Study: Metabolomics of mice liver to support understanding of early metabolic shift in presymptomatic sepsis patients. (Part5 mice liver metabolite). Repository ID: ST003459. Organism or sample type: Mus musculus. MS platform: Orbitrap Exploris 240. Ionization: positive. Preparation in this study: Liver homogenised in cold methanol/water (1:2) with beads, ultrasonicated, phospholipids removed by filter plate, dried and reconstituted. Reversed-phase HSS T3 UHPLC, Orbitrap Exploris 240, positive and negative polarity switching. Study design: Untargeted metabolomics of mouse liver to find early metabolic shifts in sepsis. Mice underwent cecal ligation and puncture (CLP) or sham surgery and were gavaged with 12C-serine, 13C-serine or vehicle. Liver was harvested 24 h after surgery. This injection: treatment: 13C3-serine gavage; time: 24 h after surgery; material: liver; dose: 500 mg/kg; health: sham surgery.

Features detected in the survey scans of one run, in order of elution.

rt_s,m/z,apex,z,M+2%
303,471.220,7.3e5,-,-
303,444.229,4.9e5,2,-
303,317.182,4.5e5,-,-
303,446.273,3.9e5,-,-
303,358.712,2.6e5,-,-
303,313.125,2.5e5,-,-
303,489.303,2.5e5,-,-
303,374.719,2.2e5,-,-
303,488.247,2.0e5,-,-
303,365.149,1.7e5,-,-
303,307.044,1.5e6,1,7
303,575.125,1.0e6,1,-
303,80.049,7.3e5,-,-
303,138.043,6.2e5,-,-
303,459.267,5.8e5,1,-
303,369.013,4.6e5,-,-
303,153.066,4.1e5,-,-
303,599.090,3.5e5,1,56
303,409.219,3.1e5,-,-
303,389.239,2.7e5,-,-
303,129.055,2.3e5,-,-
303,526.225,2.2e5,-,-
303,388.256,2.1e5,-,-
303,187.108,1.8e5,-,-
303,478.288,1.7e5,-,-
304,258.145,9.5e5,1,-
304,416.287,4.7e5,-,-
304,375.235,2.5e5,-,-
305,417.246,6.5e5,1,-
305,217.118,5.9e5,-,-
305,201.123,3.8e5,-,-
305,207.080,3.6e5,-,-
305,316.187,3.3e5,-,-
305,501.267,3.2e5,1,-
305,430.223,3.2e5,-,-
305,542.257,2.7e5,-,-
305,542.623,2.7e5,3,-
305,515.793,2.5e5,2,-
305,336.724,1.7e5,2,-
305,274.176,1.7e6,1,-
305,315.095,1.3e6,2,-
305,223.118,1.0e6,1,-
305,123.055,5.4e5,-,-
305,345.225,5.0e5,-,-
305,199.144,4.5e5,-,-
305,296.158,3.7e5,-,-
305,423.224,3.1e5,-,-
305,681.094,2.3e5,-,-
305,130.050,1.7e5,-,-
305,466.236,1.7e5,-,-
305,307.122,1.7e5,-,-
306,222.079,1.4e6,-,-
306,359.265,5.3e5,-,-
306,269.113,5.2e5,-,-
306,205.053,3.8e5,-,-
306,374.240,3.6e5,-,-
306,347.192,1.7e5,-,-
307,284.099,5.1e5,-,-
307,152.057,4.2e5,-,-
307,603.347,1.8e5,-,-
307,402.567,1.8e5,-,-
307,276.137,1.7e5,-,-
307,331.198,5.9e5,-,-
307,490.599,3.5e5,3,-
307,332.182,3.4e5,-,-
307,331.234,3.1e5,1,-
307,284.124,2.3e5,-,-
307,302.135,2.2e5,-,-
307,471.220,2.1e5,-,-
307,290.171,1.7e5,-,-
308,363.170,6.8e5,-,-
308,401.214,5.6e5,-,-
308,254.647,4.7e5,2,-
308,225.121,4.0e5,-,-
308,430.229,2.2e5,-,-
308,144.066,2.1e5,-,-
308,494.746,1.9e5,2,-
308,347.229,1.7e5,-,-
309,246.145,9.8e5,-,-
309,280.129,8.0e5,-,-
309,442.277,7.6e5,1,-
309,89.060,7.1e5,-,-
309,387.271,2.8e5,-,-
309,385.730,2.6e5,-,-
309,496.927,2.4e5,3,-
309,409.219,2.4e5,1,-
309,173.078,2.2e5,-,-
309,239.102,1.9e5,-,-
309,268.127,1.9e5,-,-
309,298.141,1.8e5,-,-
309,241.118,4.9e5,-,-
309,458.297,4.6e5,-,-
309,296.124,3.9e5,1,-
309,240.134,3.7e5,-,-
309,346.091,3.5e5,-,-
309,317.218,3.3e5,-,-
309,381.213,2.7e5,1,-
309,230.620,2.7e5,-,-
309,353.553,1.9e5,-,-
310,330.201,4.0e5,-,-
310,265.182,3.3e5,-,-
310,459.229,2.5e5,2,-
310,318.166,2.2e5,-,-
310,245.113,2.0e5,-,-
311,292.169,1.6e6,1,-
311,90.055,6.1e5,-,-
311,114.055,3.6e5,-,-
311,215.660,3.3e5,2,-
311,253.093,2.2e5,-,-
311,203.103,2.2e5,-,-
311,371.685,2.0e5,-,-
311,430.314,2.0e5,-,-
311,275.075,1.3e6,1,-
311,487.299,1.3e6,1,9
311,499.288,1.2e6,1,-
311,253.118,1.2e6,1,-
311,595.783,6.3e5,2,-
311,166.050,5.5e5,-,-
311,243.183,3.6e5,-,-
311,271.092,3.0e5,-,-
311,291.049,3.0e5,-,-
311,430.277,3.0e5,1,-
311,236.128,2.8e5,1,-
311,345.213,2.1e5,-,-
311,276.144,2.1e5,-,-
311,159.028,1.8e5,-,-
311,182.081,1.6e5,-,-
311,460.276,1.6e5,-,-
312,400.201,1.2e6,2,-
312,387.271,3.3e5,1,-
312,99.044,3.2e5,-,-
312,205.064,1.6e5,-,-
312,799.394,1.6e5,-,-
313,535.218,9.4e5,1,-
313,452.617,3.2e5,3,-
313,388.219,2.4e5,-,-
313,539.941,1.9e5,3,-
313,678.422,1.7e5,2,-
314,208.133,1.1e6,1,-
314,392.264,9.6e5,2,-
314,244.191,3.2e5,-,-
314,293.113,2.6e5,-,-
314,411.690,2.6e5,-,-
314,292.129,2.5e5,-,-
314,351.203,2.1e5,-,-
314,331.234,4.0e5,-,-
314,395.229,2.4e5,-,-
314,265.085,2.4e5,-,-
314,389.251,2.1e5,-,-
315,211.105,1.1e6,-,-
315,510.770,7.4e5,2,-
315,402.246,2.3e5,-,-
315,375.695,2.0e5,-,-
315,289.048,1.9e5,-,-
316,823.922,1.6e6,2,-
316,324.192,5.1e5,-,-
316,567.590,4.8e5,3,-
316,152.057,4.8e5,-,-
316,283.129,4.4e5,-,-
316,239.648,3.3e5,-,-
316,272.190,3.3e5,2,-
316,556.944,2.9e5,3,-
316,432.209,2.6e5,-,-
316,447.242,2.3e5,2,-
316,567.255,1.7e5,-,-
316,260.160,1.3e6,1,-
316,432.257,7.0e5,-,-
316,415.719,5.3e5,2,-
316,282.142,5.3e5,-,-
316,171.113,4.9e5,-,-
316,553.298,4.2e5,-,-
316,120.066,2.8e5,-,-
316,241.116,2.5e5,-,-
316,288.155,2.2e5,-,-
316,331.161,2.0e5,-,-
316,357.213,1.6e5,-,-
317,551.312,6.0e5,2,-
317,283.176,4.1e5,-,-
317,165.031,2.4e5,-,-
317,540.179,1.6e5,-,-
317,538.269,1.6e5,-,-
318,867.438,7.7e5,2,-
318,260.197,6.9e5,-,-
318,333.192,6.3e5,-,-
318,245.100,4.4e5,1,-
318,596.600,3.5e5,3,-
318,413.138,3.1e5,-,-
318,462.220,2.6e5,-,-
318,132.958,9.7e5,-,-
318,229.663,6.9e5,2,-
318,392.203,6.8e5,3,-
318,346.197,5.8e5,-,-
318,387.272,4.0e5,-,-
318,587.800,2.9e5,2,-
318,544.345,2.8e5,-,-
318,120.081,2.8e5,-,-
318,586.289,1.8e5,-,-
319,320.175,1.5e6,1,-
319,72.081,1.1e6,-,-
319,118.086,9.9e5,-,-
